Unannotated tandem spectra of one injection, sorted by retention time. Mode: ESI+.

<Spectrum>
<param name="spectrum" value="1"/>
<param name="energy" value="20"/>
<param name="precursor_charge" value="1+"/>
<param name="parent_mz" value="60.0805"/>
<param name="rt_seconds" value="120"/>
<Mz>44.0495</Mz>
<ab>100</ab>
</Spectrum>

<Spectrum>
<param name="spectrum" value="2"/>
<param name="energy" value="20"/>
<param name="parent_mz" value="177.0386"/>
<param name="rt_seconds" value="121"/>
<Mz>43.0167 43.0549 43.0629 53.0390 57.0329 67.9882 70.0651 71.0496 85.0295 108.0427</Mz>
<ab>42 36 36 38 32 25 100 62 33 26</ab>
</Spectrum>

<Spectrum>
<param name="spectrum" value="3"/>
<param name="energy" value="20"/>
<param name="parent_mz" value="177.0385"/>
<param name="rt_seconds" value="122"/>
<Mz>43.0197 43.0557 44.0131 50.0155 53.0369 60.0798 70.0639 71.0503 74.0245 116.0702</Mz>
<ab>83 83 77 51 100 74 75 72 91 71</ab>
</Spectrum>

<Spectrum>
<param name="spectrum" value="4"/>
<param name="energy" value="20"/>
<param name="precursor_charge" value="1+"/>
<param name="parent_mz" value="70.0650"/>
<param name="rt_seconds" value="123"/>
<Mz>42.0340 43.0421 43.0538 43.0610 53.0471 55.0404 55.9348 68.0360 68.0483 70.0652</Mz>
<ab>30 8 62 20 12 11 6 12 20 100</ab>
</Spectrum>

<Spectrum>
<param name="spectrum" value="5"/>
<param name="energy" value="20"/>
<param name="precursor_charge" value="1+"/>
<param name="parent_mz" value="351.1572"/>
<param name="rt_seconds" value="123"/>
<Mz>44.0490 60.0807 68.0492 85.0288 142.0308 154.0508 171.0638 186.0244 233.0603 351.1574</Mz>
<ab>26 29 33 33 23 29 32 27 29 100</ab>
</Spectrum>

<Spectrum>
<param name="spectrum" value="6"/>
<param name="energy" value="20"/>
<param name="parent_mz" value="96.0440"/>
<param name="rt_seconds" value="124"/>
<Mz>41.0261 41.0380 42.0336 51.0235 56.4047 68.0492 75.0750</Mz>
<ab>66 40 60 14 13 100 13</ab>
</Spectrum>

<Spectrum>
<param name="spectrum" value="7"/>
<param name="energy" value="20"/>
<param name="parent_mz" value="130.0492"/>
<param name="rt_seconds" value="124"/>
<Mz>40.9102 44.0131 56.9653 70.0628 90.5628</Mz>
<ab>12 100 47 82 12</ab>
</Spectrum>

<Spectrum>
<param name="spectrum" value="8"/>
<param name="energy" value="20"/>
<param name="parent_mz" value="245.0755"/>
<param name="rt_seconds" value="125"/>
<Mz>43.0184 54.0337 55.0176 65.0386 70.0651 125.0345 155.0443 163.0499 167.0444 191.0447</Mz>
<ab>46 92 82 46 56 67 100 53 55 74</ab>
</Spectrum>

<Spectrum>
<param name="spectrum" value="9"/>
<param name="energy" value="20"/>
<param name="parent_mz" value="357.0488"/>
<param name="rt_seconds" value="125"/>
<Mz>42.0357 44.0489 45.0393 69.0337 70.0650 114.0657 129.1018 141.0185 198.1238 217.1575</Mz>
<ab>20 35 17 12 19 100 25 19 13 17</ab>
</Spectrum>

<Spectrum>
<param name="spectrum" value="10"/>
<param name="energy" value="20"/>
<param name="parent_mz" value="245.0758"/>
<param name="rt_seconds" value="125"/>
<Mz>53.0389 54.0339 55.0176 60.0802 68.0487 70.0645 82.0288 125.0350 163.0496 191.0441</Mz>
<ab>41 64 100 54 41 61 42 65 41 55</ab>
</Spectrum>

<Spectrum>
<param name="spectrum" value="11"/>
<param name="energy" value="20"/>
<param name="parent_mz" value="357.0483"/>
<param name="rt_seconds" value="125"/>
<Mz>44.0505 61.0114 68.0478 70.0645 71.0619 83.0255 114.0650 115.0547 182.0827 196.0820</Mz>
<ab>22 22 19 59 19 19 100 20 29 18</ab>
</Spectrum>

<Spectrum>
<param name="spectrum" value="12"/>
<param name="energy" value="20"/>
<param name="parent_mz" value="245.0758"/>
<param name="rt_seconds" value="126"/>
<Mz>41.0387 54.0341 55.0180 70.0660 82.0287 125.0343 155.0444 167.0438 191.0451 209.0547</Mz>
<ab>25 50 100 60 41 56 47 34 60 25</ab>
</Spectrum>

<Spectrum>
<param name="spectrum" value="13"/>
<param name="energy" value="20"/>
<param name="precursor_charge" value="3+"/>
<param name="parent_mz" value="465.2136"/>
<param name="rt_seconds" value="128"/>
<Mz>43.0193 69.0336 85.0282 223.1076 224.1031 244.1650 373.2203 373.7144 454.2391 502.2632</Mz>
<ab>70 48 73 34 34 49 38 100 42 37</ab>
</Spectrum>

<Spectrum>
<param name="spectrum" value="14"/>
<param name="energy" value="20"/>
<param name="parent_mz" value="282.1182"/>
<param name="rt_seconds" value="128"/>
<Mz>45.0325 57.0336 106.0396 133.0514 136.0610 148.0862 150.0770 151.0802 166.0972 264.1808</Mz>
<ab>4 3 2 5 2 3 100 5 2 3</ab>
</Spectrum>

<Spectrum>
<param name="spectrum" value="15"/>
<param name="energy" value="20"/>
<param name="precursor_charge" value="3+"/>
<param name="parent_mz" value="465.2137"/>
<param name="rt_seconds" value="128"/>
<Mz>43.0181 61.0278 97.0273 127.0386 145.0490 244.1640 373.1996 373.2176 385.2121 502.2647</Mz>
<ab>51 100 47 71 46 53 44 52 53 47</ab>
</Spectrum>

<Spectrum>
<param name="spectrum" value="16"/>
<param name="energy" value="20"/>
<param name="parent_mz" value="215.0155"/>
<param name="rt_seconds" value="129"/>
<Mz>42.0335 44.0498 45.0514 58.0643 59.0680 70.0652 72.0805 112.1106 152.0699 180.0650</Mz>
<ab>5 17 6 16 5 16 100 6 7 5</ab>
</Spectrum>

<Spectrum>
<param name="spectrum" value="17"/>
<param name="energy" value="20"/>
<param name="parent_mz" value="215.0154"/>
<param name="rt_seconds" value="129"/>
<Mz>42.0340 43.0364 44.0494 53.0389 55.0181 55.0409 58.0659 70.0641 72.0805 171.0218</Mz>
<ab>8 4 10 5 4 4 8 8 100 4</ab>
</Spectrum>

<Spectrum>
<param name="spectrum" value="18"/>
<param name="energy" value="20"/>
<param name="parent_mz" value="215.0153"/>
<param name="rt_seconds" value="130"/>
<Mz>41.0389 42.0334 43.0177 44.0494 56.0489 57.0569 58.0647 70.0645 72.0807 82.0668</Mz>
<ab>3 13 6 10 5 2 3 7 100 3</ab>
</Spectrum>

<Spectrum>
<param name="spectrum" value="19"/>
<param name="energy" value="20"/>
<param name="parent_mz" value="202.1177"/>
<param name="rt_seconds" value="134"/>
<Mz>41.0382 44.0495 45.0324 46.0647 58.0651 70.0666 71.0490 71.0615 142.0494 202.1157</Mz>
<ab>32 23 17 100 16 15 18 29 15 15</ab>
</Spectrum>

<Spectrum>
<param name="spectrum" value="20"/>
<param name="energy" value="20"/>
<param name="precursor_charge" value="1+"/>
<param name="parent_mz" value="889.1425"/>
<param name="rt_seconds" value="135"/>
<Mz>126.0281 141.0408 169.0353 170.0367 337.0627 361.0619 505.0932 529.0906 673.1154 697.1162</Mz>
<ab>2 3 100 3 27 15 8 2 3 2</ab>
</Spectrum>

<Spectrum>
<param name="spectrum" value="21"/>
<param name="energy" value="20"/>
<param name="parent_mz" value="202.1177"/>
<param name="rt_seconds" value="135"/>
<Mz>41.0387 43.0543 44.0494 46.0650 55.0286 57.0699 62.0604 70.0651 71.0498 71.0605</Mz>
<ab>65 19 26 51 18 18 25 24 27 100</ab>
</Spectrum>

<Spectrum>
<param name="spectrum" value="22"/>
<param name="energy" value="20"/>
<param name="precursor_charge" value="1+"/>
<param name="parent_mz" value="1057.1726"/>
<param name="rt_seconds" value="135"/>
<Mz>169.0353 170.0384 337.0635 338.0663 361.0603 505.0912 506.0952 529.0906 673.1212 697.1169</Mz>
<ab>100 5 45 6 14 29 5 8 4 3</ab>
</Spectrum>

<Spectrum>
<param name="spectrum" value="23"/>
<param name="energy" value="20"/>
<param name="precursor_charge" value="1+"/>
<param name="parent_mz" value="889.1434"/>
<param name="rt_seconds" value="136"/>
<Mz>141.0396 169.0350 170.0383 210.0600 337.0628 361.0608 505.0909 506.0905 529.0900 673.1180</Mz>
<ab>4 100 9 2 21 19 6 3 3 5</ab>
</Spectrum>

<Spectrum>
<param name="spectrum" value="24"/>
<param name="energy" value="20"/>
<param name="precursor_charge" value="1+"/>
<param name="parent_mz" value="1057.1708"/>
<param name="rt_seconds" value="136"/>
<Mz>169.0353 170.0373 337.0628 338.0657 361.0613 362.0654 505.0912 507.0954 529.0886 673.1158</Mz>
<ab>100 4 43 6 15 3 34 4 8 7</ab>
</Spectrum>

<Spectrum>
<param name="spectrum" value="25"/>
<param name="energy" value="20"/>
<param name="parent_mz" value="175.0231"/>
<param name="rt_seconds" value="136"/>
<Mz>43.0177 46.0664 55.0170 59.0494 68.0486 68.9967 70.0657 101.0607 114.0555 130.1213</Mz>
<ab>100 18 18 12 22 70 17 8 15 13</ab>
</Spectrum>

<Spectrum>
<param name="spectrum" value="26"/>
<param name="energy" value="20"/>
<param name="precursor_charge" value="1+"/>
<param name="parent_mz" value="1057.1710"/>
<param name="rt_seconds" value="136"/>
<Mz>169.0346 170.0380 337.0624 338.0668 361.0612 505.0915 506.0920 529.0881 553.0839 673.1170</Mz>
<ab>100 2 44 5 10 34 8 7 2 7</ab>
</Spectrum>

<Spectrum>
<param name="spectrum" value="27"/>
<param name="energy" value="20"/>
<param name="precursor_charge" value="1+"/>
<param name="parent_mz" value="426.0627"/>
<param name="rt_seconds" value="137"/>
<Mz>74.0070 131.9922 136.0400 142.0314 243.0425 245.0595 289.0288 305.0450 320.0528 364.0617</Mz>
<ab>28 26 23 41 76 40 27 25 23 100</ab>
</Spectrum>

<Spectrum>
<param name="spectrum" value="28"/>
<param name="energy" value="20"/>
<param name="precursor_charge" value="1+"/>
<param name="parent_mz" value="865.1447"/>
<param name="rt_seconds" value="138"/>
<Mz>129.0164 130.0512 166.0737 168.0647 169.0331 337.0641 347.1299 401.2178 505.2609 705.2000</Mz>
<ab>45 73 50 33 100 61 42 29 40 29</ab>
</Spectrum>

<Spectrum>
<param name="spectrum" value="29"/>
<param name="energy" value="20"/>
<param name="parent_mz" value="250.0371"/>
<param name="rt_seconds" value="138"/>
<Mz>43.0177 46.0653 58.9948 61.0383 86.9897 112.0236 114.0573 186.0209 187.0338 204.0323</Mz>
<ab>16 14 64 15 12 17 16 100 16 15</ab>
</Spectrum>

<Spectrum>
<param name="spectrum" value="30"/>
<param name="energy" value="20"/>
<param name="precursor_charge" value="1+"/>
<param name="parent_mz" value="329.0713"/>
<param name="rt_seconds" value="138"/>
<Mz>98.0959 111.0378 117.0188 119.0358 137.0463 138.0478 154.0864 155.0790 184.0639 196.0697</Mz>
<ab>17 16 12 12 100 28 13 13 13 18</ab>
</Spectrum>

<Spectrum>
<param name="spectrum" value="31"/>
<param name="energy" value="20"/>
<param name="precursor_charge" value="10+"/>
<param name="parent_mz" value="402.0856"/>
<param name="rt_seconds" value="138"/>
<Mz>70.0657 118.0276 136.0727 211.0687 266.1237 267.0297 269.1260 326.0376 384.1392 436.1961</Mz>
<ab>48 36 50 43 40 30 100 34 30 35</ab>
</Spectrum>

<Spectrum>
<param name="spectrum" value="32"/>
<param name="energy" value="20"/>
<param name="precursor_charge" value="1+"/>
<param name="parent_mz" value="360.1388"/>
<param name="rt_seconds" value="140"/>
<Mz>43.0288 55.0290 56.0492 70.0403 124.0139 126.0298 141.0401 152.0088 169.0350 170.0386</Mz>
<ab>5 4 8 4 2 11 16 5 100 5</ab>
</Spectrum>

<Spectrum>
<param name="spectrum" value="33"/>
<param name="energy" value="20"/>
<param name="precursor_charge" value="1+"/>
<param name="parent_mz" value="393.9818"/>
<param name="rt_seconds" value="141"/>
<Mz>43.0184 45.0323 70.0654 71.9289 74.0068 132.9573 144.0661 147.0777 157.0132 169.0393</Mz>
<ab>100 96 76 93 81 61 66 79 56 57</ab>
</Spectrum>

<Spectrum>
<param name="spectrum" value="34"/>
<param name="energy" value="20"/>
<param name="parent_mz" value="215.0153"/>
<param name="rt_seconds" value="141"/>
<Mz>42.0339 44.0494 67.0544 70.0650 71.0708 72.0805 73.0853 74.0596 98.0954 126.0921</Mz>
<ab>9 9 4 7 4 100 2 3 6 3</ab>
</Spectrum>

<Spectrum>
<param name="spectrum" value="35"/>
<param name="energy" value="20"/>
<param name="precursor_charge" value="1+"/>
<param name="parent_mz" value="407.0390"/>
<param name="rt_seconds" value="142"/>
<Mz>109.0084 148.1112 167.0350 170.0258 214.0109 215.0156 216.0197 229.0265 253.1155 259.0921</Mz>
<ab>1 2 2 2 2 100 8 4 2 3</ab>
</Spectrum>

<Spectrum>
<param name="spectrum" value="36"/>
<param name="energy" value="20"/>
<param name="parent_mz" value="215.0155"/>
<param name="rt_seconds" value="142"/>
<Mz>41.0392 42.0338 44.0496 44.0557 56.0490 70.0652 72.0806 73.0831 109.0740 172.1355</Mz>
<ab>4 13 6 3 4 3 100 6 3 4</ab>
</Spectrum>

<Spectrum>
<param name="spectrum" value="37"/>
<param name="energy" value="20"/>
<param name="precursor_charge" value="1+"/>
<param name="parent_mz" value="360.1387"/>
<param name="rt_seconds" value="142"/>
<Mz>43.0175 43.0292 56.0492 126.0301 129.0175 141.0405 152.0094 169.0350 170.0383 223.0714</Mz>
<ab>3 9 16 7 2 15 12 100 3 3</ab>
</Spectrum>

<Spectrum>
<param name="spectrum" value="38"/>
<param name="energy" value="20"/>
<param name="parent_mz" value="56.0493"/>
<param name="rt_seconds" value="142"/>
<Mz>55.9347</Mz>
<ab>100</ab>
</Spectrum>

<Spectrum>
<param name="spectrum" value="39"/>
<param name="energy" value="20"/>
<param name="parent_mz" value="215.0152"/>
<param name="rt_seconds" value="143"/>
<Mz>42.0336 42.0438 44.0495 45.0341 57.0567 58.9958 70.0659 71.0717 72.0805 73.0842</Mz>
<ab>8 2 7 2 1 4 4 2 100 3</ab>
</Spectrum>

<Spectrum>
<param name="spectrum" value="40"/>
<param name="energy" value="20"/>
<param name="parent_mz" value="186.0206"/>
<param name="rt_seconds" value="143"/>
<Mz>53.0482 54.0325 56.0639 58.9955 67.3428 68.0495 162.5858</Mz>
<ab>18 26 41 100 7 55 7</ab>
</Spectrum>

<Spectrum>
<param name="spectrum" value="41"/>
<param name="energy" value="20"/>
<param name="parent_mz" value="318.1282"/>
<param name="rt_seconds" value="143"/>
<Mz>42.0346 57.0414 60.0435 70.0641 142.0475 143.0443 144.0647 169.0720 173.1261 227.1016</Mz>
<ab>25 22 41 100 24 27 38 21 20 53</ab>
</Spectrum>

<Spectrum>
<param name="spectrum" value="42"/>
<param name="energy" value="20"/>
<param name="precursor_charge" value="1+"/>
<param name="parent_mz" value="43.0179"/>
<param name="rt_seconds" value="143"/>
<Mz>40.3592 40.7114</Mz>
<ab>100 100</ab>
</Spectrum>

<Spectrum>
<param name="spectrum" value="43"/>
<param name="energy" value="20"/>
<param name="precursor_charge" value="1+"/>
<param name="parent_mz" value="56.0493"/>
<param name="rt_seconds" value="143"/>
<Mz>54.8294 55.9333</Mz>
<ab>20 100</ab>
</Spectrum>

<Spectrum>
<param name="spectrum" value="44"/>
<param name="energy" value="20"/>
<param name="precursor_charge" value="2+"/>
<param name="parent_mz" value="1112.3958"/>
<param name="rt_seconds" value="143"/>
<Mz>138.0546 186.0764 204.0856 274.0893 292.1015 366.1392 528.1935 657.2299 658.2339 690.7542</Mz>
<ab>18 22 73 21 25 100 24 59 20 17</ab>
</Spectrum>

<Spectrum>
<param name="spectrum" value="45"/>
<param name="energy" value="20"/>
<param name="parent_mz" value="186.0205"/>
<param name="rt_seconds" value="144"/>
<Mz>44.0513 57.0335 68.0489 70.0680 82.0642 112.0224 114.0554 125.0252 126.0291 186.0198</Mz>
<ab>78 68 68 87 65 60 84 73 83 100</ab>
</Spectrum>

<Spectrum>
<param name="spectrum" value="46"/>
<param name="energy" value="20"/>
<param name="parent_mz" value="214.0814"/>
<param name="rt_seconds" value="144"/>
<Mz>42.0339 44.0492 55.0538 56.0490 57.0334 70.0653 72.0803 73.0841 84.0800 116.0703</Mz>
<ab>6 13 6 7 4 15 100 3 4 6</ab>
</Spectrum>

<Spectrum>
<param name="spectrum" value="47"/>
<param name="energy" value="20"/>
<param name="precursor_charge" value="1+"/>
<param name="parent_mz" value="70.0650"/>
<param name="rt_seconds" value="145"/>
<Mz>41.0400 56.0360 56.0490 70.0652</Mz>
<ab>14 20 21 100</ab>
</Spectrum>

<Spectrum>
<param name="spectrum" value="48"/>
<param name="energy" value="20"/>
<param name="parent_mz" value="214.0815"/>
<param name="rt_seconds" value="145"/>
<Mz>42.0336 43.0538 44.0491 56.0492 68.0478 69.0441 70.0653 72.0808 117.0736 162.0555</Mz>
<ab>16 3 11 11 5 4 30 100 4 3</ab>
</Spectrum>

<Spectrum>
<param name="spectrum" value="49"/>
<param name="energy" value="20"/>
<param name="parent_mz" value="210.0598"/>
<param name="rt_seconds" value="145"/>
<Mz>43.0181 53.0005 55.0542 61.0283 65.0385 67.0542 111.0068 113.0225 139.0020 153.0700</Mz>
<ab>100 21 23 23 20 19 39 19 34 18</ab>
</Spectrum>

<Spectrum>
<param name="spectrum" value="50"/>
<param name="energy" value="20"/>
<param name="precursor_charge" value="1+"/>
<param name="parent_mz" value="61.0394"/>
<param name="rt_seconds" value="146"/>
<Mz>44.0486</Mz>
<ab>100</ab>
</Spectrum>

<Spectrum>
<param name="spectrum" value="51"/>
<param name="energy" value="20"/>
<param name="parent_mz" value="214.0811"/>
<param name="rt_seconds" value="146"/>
<Mz>42.0430 43.0184 44.0490 55.0533 56.0499 70.0647 72.0805 74.0611 124.0380 179.1164</Mz>
<ab>3 2 8 3 2 24 100 3 2 3</ab>
</Spectrum>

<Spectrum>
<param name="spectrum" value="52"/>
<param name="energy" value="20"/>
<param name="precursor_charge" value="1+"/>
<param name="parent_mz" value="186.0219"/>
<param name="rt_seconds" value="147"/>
<Mz>46.9948 51.0223 53.0379 58.9952 68.0487 101.0241 186.0226</Mz>
<ab>100 81 71 96 50 46 75</ab>
</Spectrum>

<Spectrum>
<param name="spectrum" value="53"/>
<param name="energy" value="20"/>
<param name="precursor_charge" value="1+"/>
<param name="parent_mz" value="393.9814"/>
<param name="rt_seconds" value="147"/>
<Mz>43.0187 55.0544 71.9271 92.9912 113.0209 114.9829 203.0365 218.0627 230.9653 250.0368</Mz>
<ab>62 62 75 72 56 100 67 61 58 73</ab>
</Spectrum>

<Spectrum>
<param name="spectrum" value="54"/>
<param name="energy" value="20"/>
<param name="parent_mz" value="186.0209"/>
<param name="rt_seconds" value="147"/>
<Mz>40.6533 42.0326 53.0383 55.0553 56.6801 58.9944 66.7662 70.0643 112.0770 121.0742</Mz>
<ab>5 29 28 26 5 100 5 35 22 26</ab>
</Spectrum>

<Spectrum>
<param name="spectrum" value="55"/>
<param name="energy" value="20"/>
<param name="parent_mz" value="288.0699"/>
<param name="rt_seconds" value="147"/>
<Mz>45.0355 53.0389 57.0322 59.0484 70.0651 82.0281 85.0255 112.0382 113.0222 173.0895</Mz>
<ab>44 50 44 60 74 52 45 100 45 46</ab>
</Spectrum>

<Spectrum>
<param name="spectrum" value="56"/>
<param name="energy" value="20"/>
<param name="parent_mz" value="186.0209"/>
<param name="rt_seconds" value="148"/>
<Mz>41.0378 46.9948 54.0097 68.0505 70.0639 112.0206 123.0525 124.0619 138.1037 141.0462</Mz>
<ab>100 96 73 54 75 50 66 79 73 18</ab>
</Spectrum>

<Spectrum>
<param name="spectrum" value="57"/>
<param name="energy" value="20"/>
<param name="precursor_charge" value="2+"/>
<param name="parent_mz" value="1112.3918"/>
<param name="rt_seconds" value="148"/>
<Mz>138.0560 168.0648 186.0734 204.0859 274.0902 292.1013 366.1392 367.1427 657.2302 658.2365</Mz>
<ab>45 21 16 55 40 56 100 17 52 14</ab>
</Spectrum>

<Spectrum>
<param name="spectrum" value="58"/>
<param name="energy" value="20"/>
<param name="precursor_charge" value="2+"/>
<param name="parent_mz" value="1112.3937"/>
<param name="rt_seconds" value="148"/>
<Mz>138.0535 167.0327 204.0854 274.0919 292.1005 366.1387 367.1455 528.1915 657.2333 1112.3914</Mz>
<ab>20 19 100 49 15 60 23 26 63 22</ab>
</Spectrum>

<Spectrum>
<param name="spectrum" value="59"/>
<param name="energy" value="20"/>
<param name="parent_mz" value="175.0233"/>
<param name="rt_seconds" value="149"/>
<Mz>43.0177 44.9797 51.2111 68.9971 114.0537 129.0200 136.5201 147.0642</Mz>
<ab>69 16 4 100 13 27 4 18</ab>
</Spectrum>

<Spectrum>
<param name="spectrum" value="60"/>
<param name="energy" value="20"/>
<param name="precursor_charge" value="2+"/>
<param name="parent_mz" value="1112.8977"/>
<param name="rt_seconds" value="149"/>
<Mz>138.0550 168.0652 204.0861 274.0913 366.1374 367.1381 368.1461 657.2322 658.2327 966.8430</Mz>
<ab>15 30 100 21 57 15 16 26 27 15</ab>
</Spectrum>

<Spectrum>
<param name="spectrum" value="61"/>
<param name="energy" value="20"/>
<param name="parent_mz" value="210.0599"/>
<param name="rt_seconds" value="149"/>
<Mz>43.0185 52.0173 54.0363 55.0172 55.0564 56.0501 68.9974 129.0185 139.0031 192.0977</Mz>
<ab>85 40 36 65 35 36 40 100 63 33</ab>
</Spectrum>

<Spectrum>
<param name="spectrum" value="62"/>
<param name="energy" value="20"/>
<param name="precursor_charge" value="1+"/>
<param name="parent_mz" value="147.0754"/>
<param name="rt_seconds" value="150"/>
<Mz>137.0477</Mz>
<ab>100</ab>
</Spectrum>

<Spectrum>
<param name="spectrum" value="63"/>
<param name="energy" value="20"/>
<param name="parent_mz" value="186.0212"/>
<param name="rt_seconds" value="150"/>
<Mz>55.0529 58.9943 106.9960 112.0218 139.0565 141.0213 186.0189</Mz>
<ab>100 69 77 88 54 50 69</ab>
</Spectrum>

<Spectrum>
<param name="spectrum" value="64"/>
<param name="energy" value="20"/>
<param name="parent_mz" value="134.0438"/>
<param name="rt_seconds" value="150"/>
<Mz>81.4389</Mz>
<ab>100</ab>
</Spectrum>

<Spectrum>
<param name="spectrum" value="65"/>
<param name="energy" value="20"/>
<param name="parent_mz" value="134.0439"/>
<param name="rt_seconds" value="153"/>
<Mz>60.9859 66.3597 79.7204 131.0607</Mz>
<ab>84 21 21 100</ab>
</Spectrum>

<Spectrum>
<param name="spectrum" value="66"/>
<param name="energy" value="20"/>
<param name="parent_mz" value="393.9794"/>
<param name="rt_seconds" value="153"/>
<Mz>45.0334 114.0510 138.0620 142.1134 148.0595 150.9668 159.0477 168.0647 216.0970 219.1095</Mz>
<ab>30 37 26 37 100 38 24 31 32 30</ab>
</Spectrum>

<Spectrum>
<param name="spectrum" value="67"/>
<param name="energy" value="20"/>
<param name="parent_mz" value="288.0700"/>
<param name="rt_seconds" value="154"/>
<Mz>56.0478 58.0656 68.0491 70.0652 85.0284 112.0388 116.0698 121.0088 223.0091 269.1529</Mz>
<ab>12 20 11 47 26 100 15 12 11 11</ab>
</Spectrum>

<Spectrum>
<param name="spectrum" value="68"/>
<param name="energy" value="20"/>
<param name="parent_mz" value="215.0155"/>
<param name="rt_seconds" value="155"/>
<Mz>41.0380 42.0344 43.0371 44.0492 54.0348 56.0491 57.0568 70.0625 72.0809 84.0796</Mz>
<ab>4 6 6 12 4 19 7 5 100 5</ab>
</Spectrum>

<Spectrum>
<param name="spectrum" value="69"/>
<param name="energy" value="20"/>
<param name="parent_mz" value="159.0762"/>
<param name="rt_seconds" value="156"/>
<Mz>43.0176 43.0280 44.0140 46.0655 55.0544 56.0491 57.0334 69.0705 70.0648 71.0504</Mz>
<ab>11 10 11 50 40 11 20 11 100 10</ab>
</Spectrum>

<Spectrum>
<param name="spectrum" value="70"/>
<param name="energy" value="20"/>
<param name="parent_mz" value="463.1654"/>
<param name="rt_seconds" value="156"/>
<Mz>108.0819 132.0110 162.1284 175.1235 211.1442 227.0379 273.0479 342.1476 343.1509 454.2350</Mz>
<ab>17 28 14 19 100 20 15 49 15 15</ab>
</Spectrum>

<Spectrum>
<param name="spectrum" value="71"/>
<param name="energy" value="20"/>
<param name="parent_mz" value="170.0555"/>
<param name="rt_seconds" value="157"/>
<Mz>43.0287 44.0171 49.2728 51.0244 99.2421 141.6862</Mz>
<ab>71 15 15 100 15 15</ab>
</Spectrum>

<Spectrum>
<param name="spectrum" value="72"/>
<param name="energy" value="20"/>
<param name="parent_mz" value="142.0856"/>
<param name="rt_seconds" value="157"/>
<Mz>40.9696 43.0178 45.0333 54.0330 56.9428 59.9906 68.0479 68.3786 70.0654</Mz>
<ab>77 42 71 79 54 58 85 17 100</ab>
</Spectrum>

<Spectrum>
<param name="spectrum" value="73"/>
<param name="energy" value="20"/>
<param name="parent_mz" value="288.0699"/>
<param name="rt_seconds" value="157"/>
<Mz>43.0171 56.0504 68.9973 70.0645 110.0213 112.0393 116.0695 173.0914 199.0759 229.0679</Mz>
<ab>17 17 14 27 12 100 46 35 12 12</ab>
</Spectrum>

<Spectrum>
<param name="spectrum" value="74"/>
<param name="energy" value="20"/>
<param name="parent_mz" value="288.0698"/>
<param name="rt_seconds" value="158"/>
<Mz>56.0486 56.9643 70.0648 94.0289 112.0394 116.0710 127.0511 155.0439 173.0906 192.5949</Mz>
<ab>41 16 100 25 97 49 32 16 27 26</ab>
</Spectrum>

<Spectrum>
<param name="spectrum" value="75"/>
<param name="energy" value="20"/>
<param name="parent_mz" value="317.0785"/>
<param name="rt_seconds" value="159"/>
<Mz>44.0503 72.0807 95.0504 123.0440 141.0737 155.0162 156.0196 169.0620 182.0259 227.1029</Mz>
<ab>15 15 15 14 14 100 15 16 25 24</ab>
</Spectrum>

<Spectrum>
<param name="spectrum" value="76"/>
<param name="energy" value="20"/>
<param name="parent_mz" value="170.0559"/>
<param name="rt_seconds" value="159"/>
<Mz>41.0399 42.0337 44.9795 53.0127 58.0515 70.0654 71.0355 82.0653</Mz>
<ab>71 42 36 89 74 100 61 59</ab>
</Spectrum>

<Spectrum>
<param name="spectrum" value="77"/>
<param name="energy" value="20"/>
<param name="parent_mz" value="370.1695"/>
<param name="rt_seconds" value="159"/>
<Mz>43.0539 71.0848 110.0716 164.0859 196.0936 227.1272 236.0697 271.1011 351.1270 370.1693</Mz>
<ab>45 56 100 58 46 50 56 56 42 43</ab>
</Spectrum>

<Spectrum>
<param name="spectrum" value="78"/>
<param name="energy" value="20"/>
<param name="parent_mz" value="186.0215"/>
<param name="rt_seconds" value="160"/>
<Mz>41.8851 55.0533 58.9962 67.0545 86.9927 89.9267 91.7016 112.0209 125.0761</Mz>
<ab>10 52 51 49 37 10 10 100 10</ab>
</Spectrum>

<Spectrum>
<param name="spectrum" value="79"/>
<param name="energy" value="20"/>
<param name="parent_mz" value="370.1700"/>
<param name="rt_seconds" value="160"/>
<Mz>43.0546 45.0328 71.0863 110.0691 144.1005 156.0766 190.0750 208.0723 225.0980 227.1270</Mz>
<ab>32 37 35 100 30 52 31 29 52 42</ab>
</Spectrum>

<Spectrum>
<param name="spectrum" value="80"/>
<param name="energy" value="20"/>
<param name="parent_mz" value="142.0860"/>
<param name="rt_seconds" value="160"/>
<Mz>42.0351 43.3916 45.0334 54.0342 56.0502 68.0503 69.0576 70.0646 96.0799 105.5426</Mz>
<ab>20 5 22 17 27 11 23 100 25 5</ab>
</Spectrum>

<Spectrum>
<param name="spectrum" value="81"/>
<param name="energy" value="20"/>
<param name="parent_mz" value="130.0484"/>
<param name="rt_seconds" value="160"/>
<Mz>41.0380 56.0511 82.1183 124.0394</Mz>
<ab>72 100 13 13</ab>
</Spectrum>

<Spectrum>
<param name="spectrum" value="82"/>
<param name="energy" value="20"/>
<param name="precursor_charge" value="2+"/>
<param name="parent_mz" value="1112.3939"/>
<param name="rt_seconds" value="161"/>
<Mz>168.0651 197.0457 204.0871 205.0905 274.0900 366.1375 367.1449 657.2342 967.3407 1112.3866</Mz>
<ab>37 17 100 13 35 39 24 20 15 18</ab>
</Spectrum>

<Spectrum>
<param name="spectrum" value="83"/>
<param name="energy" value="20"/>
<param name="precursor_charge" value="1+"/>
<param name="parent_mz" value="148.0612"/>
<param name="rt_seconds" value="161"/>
<Mz>43.0185 80.7256 84.0449 84.6904 125.2625</Mz>
<ab>100 20 82 20 20</ab>
</Spectrum>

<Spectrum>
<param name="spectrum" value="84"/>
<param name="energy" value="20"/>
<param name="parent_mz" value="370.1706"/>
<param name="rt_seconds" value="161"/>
<Mz>45.0325 57.0703 121.0657 182.0551 204.0407 225.0956 228.0698 232.0318 235.0809 370.1718</Mz>
<ab>63 63 100 77 63 85 63 86 93 79</ab>
</Spectrum>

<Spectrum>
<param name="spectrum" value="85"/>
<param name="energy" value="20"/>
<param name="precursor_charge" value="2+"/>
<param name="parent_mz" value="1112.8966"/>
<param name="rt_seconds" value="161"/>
<Mz>168.0657 204.0861 274.0940 275.0967 292.1028 366.1389 469.0939 657.2371 819.2880 1112.8938</Mz>
<ab>31 100 19 26 53 71 15 51 16 21</ab>
</Spectrum>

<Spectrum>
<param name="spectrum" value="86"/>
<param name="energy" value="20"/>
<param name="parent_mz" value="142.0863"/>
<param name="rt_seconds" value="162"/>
<Mz>43.0292 45.0335 59.9882 70.0377 70.0651 70.0742 70.0852 70.9454 96.0792 97.0866</Mz>
<ab>37 37 14 9 100 23 28 15 8 34</ab>
</Spectrum>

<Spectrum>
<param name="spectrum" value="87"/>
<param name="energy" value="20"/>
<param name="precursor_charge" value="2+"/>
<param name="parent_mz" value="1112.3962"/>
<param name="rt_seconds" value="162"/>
<Mz>138.0541 167.0336 168.0648 204.0858 274.0925 292.1056 366.1372 528.1937 657.2355 1112.4081</Mz>
<ab>27 22 89 69 40 27 100 34 58 22</ab>
</Spectrum>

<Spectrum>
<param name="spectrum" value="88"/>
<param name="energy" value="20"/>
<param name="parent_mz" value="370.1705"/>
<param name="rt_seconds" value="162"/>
<Mz>43.0548 45.0332 57.0708 61.0382 69.0711 93.0721 103.0372 208.0886 225.0981 253.0929</Mz>
<ab>91 76 100 73 80 46 51 86 53 53</ab>
</Spectrum>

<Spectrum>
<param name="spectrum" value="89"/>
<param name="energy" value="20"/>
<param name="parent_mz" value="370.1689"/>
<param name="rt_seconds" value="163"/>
<Mz>41.0381 43.0553 45.0320 58.0727 58.9943 70.0289 119.0872 132.1014 353.1441 370.1674</Mz>
<ab>28 100 80 41 38 41 32 32 48 31</ab>
</Spectrum>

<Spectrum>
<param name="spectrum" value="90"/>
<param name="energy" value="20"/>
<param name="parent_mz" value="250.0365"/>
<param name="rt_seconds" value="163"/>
<Mz>43.0179 54.0336 54.0377 58.9949 82.0290 112.0208 130.0511 140.0159 186.0214 187.0251</Mz>
<ab>17 14 13 100 19 30 14 20 77 16</ab>
</Spectrum>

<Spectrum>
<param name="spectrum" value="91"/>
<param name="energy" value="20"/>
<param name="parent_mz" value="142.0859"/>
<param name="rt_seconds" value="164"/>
<Mz>45.0338 55.9417 70.0649 109.2596 116.4043</Mz>
<ab>32 3 100 3 3</ab>
</Spectrum>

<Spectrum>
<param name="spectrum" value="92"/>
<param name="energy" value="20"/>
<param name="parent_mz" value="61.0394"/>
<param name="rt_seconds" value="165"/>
<Mz>53.2465</Mz>
<ab>100</ab>
</Spectrum>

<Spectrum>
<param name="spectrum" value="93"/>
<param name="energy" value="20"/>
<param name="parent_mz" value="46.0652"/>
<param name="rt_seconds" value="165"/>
<Mz>44.0682 46.0642</Mz>
<ab>25 100</ab>
</Spectrum>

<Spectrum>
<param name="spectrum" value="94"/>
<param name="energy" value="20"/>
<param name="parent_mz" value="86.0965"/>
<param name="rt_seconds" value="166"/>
<Mz>41.0380 44.0131 44.0482 69.0665 86.0948</Mz>
<ab>34 67 76 43 100</ab>
</Spectrum>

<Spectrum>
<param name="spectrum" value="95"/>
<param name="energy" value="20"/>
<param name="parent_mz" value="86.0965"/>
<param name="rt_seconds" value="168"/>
<Mz>40.0110 44.0479 54.2722 78.5460</Mz>
<ab>67 100 50 50</ab>
</Spectrum>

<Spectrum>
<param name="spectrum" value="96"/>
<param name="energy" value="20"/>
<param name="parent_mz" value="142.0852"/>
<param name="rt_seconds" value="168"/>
<Mz>41.0382 44.0121 45.0345 54.0332 69.0572 70.0647</Mz>
<ab>25 21 25 38 17 100</ab>
</Spectrum>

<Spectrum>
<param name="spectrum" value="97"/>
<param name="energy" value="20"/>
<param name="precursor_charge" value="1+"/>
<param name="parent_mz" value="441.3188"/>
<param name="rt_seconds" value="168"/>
<Mz>44.0569 60.0443 130.0500 136.1180 151.9803 153.0029 201.0862 211.0147 227.1029 397.0891</Mz>
<ab>74 52 62 55 57 71 100 45 55 47</ab>
</Spectrum>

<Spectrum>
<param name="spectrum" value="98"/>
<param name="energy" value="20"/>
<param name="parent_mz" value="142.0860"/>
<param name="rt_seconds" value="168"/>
<Mz>40.6553 41.0389 43.0054 49.4583 55.2795 56.0500 69.0572 70.0640 71.0503 86.0966</Mz>
<ab>11 100 39 11 11 40 49 99 40 65</ab>
</Spectrum>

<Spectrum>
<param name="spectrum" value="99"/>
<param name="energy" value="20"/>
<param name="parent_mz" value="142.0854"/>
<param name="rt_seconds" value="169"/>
<Mz>41.0379 43.0545 43.9025 44.0130 45.0335 54.0348 57.0341 57.3232 70.0649 142.0872</Mz>
<ab>28 10 3 22 13 16 18 3 100 17</ab>
</Spectrum>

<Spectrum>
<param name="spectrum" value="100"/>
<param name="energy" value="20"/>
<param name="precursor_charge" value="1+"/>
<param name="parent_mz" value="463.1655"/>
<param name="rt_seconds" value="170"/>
<Mz>115.0227 132.0102 148.1106 166.1207 211.1434 212.1473 219.1505 297.1263 342.1447 342.1794</Mz>
<ab>11 18 7 17 100 32 7 8 45 8</ab>
</Spectrum>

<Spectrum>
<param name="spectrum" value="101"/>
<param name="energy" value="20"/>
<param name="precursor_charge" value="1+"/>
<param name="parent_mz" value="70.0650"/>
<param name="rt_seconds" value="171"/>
<Mz>41.0385 43.0548 44.0493 55.0297 56.0372 64.3232 70.0665</Mz>
<ab>94 60 39 66 100 8 55</ab>
</Spectrum>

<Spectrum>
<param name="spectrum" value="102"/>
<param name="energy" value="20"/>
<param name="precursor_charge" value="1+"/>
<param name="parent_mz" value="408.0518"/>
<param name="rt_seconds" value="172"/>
<Mz>70.0707 107.0464 145.0204 193.0750 201.0851 230.1389 233.0768 243.0462 269.9918 307.9650</Mz>
<ab>44 64 46 52 100 37 40 46 40 38</ab>
</Spectrum>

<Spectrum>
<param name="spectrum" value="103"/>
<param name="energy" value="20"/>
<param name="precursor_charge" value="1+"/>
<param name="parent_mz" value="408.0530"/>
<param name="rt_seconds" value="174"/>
<Mz>70.0654 86.0044 168.0278 170.0259 177.9971 186.0717 201.0885 233.0580 243.0415 245.0591</Mz>
<ab>60 100 57 64 86 78 56 86 72 58</ab>
</Spectrum>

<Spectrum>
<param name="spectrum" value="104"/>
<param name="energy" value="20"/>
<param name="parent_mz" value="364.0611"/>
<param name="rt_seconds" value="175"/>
<Mz>70.0657 84.0440 84.0533 136.0777 139.0402 140.0145 146.0597 147.0455 205.0250 243.0462</Mz>
<ab>72 69 68 87 99 68 71 100 79 74</ab>
</Spectrum>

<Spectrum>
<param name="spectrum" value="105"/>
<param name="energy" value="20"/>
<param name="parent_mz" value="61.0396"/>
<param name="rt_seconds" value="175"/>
<Mz>60.9865</Mz>
<ab>100</ab>
</Spectrum>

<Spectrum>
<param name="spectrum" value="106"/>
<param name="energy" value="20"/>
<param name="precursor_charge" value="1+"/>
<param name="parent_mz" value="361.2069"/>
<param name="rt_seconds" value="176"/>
<Mz>126.0569 168.0659 170.0897 187.1033 195.0456 213.0502 230.9635 262.1418 268.1379 274.9703</Mz>
<ab>61 96 73 61 61 99 68 100 68 76</ab>
</Spectrum>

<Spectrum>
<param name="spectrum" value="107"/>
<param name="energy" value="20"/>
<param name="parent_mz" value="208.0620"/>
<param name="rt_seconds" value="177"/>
<Mz>44.9797 45.0331 55.0178 57.0323 58.9947 87.0443 93.0685 117.0174 147.0607</Mz>
<ab>69 71 53 75 100 58 70 84 71</ab>
</Spectrum>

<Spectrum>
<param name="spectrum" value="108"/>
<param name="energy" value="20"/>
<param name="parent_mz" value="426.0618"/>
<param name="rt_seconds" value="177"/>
<Mz>74.0056 136.0402 140.0159 142.0319 177.9982 186.0187 201.0871 243.0400 289.0474 364.0621</Mz>
<ab>51 33 60 76 51 40 43 100 33 62</ab>
</Spectrum>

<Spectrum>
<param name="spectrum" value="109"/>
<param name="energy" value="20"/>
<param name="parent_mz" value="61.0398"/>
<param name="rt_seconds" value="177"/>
<Mz>61.0077</Mz>
<ab>100</ab>
</Spectrum>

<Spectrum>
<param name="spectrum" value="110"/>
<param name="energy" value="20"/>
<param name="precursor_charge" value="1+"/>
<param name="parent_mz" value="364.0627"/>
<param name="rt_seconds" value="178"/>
<Mz>46.0268 71.0492 123.0454 165.0534 168.0682 173.0467 211.9649 231.0340 258.0231 345.0161</Mz>
<ab>43 67 100 72 43 61 39 47 41 41</ab>
</Spectrum>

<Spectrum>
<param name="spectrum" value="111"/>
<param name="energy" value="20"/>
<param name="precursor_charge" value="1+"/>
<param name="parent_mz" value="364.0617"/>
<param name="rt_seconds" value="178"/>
<Mz>56.0537 111.0082 119.0494 136.0730 138.0559 165.0521 167.0592 203.0660 235.0437 270.0919</Mz>
<ab>64 61 66 89 59 100 64 74 58 89</ab>
</Spectrum>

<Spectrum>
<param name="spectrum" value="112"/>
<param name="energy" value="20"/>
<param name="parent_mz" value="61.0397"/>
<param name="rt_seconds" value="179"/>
<Mz>44.4855</Mz>
<ab>100</ab>
</Spectrum>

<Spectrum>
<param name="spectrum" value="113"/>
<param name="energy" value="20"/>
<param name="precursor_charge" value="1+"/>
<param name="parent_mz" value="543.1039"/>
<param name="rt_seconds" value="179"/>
<Mz>130.0482 136.0372 164.0324 178.0003 182.0431 263.0833 298.0520 422.0844 468.0663 543.1043</Mz>
<ab>35 31 29 38 35 22 23 45 53 100</ab>
</Spectrum>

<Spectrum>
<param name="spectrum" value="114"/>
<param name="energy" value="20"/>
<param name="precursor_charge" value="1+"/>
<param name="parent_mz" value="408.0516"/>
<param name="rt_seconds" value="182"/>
<Mz>84.0812 108.0388 130.0521 134.0304 136.9719 145.9651 170.9946 201.9557 243.0433 365.0212</Mz>
<ab>65 100 57 78 85 72 69 62 83 62</ab>
</Spectrum>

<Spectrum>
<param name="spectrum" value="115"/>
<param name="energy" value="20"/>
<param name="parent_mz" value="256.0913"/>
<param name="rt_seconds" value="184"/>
<Mz>53.0460 55.0205 56.0491 57.0346 71.0464 150.0547 150.0647 196.0732 210.0863 256.0920</Mz>
<ab>28 22 27 22 30 40 46 100 34 65</ab>
</Spectrum>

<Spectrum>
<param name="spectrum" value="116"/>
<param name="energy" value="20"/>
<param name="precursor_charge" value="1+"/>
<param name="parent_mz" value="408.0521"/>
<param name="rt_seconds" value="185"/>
<Mz>80.0601 116.0336 136.0396 144.9843 203.9999 208.0572 243.0403 280.0898 303.1491 304.0910</Mz>
<ab>92 75 69 69 61 92 100 88 73 69</ab>
</Spectrum>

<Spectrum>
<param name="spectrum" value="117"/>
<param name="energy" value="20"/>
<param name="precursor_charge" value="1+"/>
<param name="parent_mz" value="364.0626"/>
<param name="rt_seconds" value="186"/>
<Mz>51.9392 56.0501 123.0421 136.0392 136.0758 140.0134 140.9350 165.0541 177.9957 182.0794</Mz>
<ab>70 40 40 43 100 39 40 84 54 51</ab>
</Spectrum>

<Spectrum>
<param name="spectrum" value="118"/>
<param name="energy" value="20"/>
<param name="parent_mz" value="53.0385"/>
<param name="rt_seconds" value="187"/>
<Mz>53.0005</Mz>
<ab>100</ab>
</Spectrum>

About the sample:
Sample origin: Homo sapiens
MS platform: Bruker TIMS tof MS
Run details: extract: FASP residue (concentrate); material: urine; chromatography: Reversed phase; Bruker Intensity Solo 1.8 C18-2 (2.1 × 100 mm 1.8 μm 90 Å)
Data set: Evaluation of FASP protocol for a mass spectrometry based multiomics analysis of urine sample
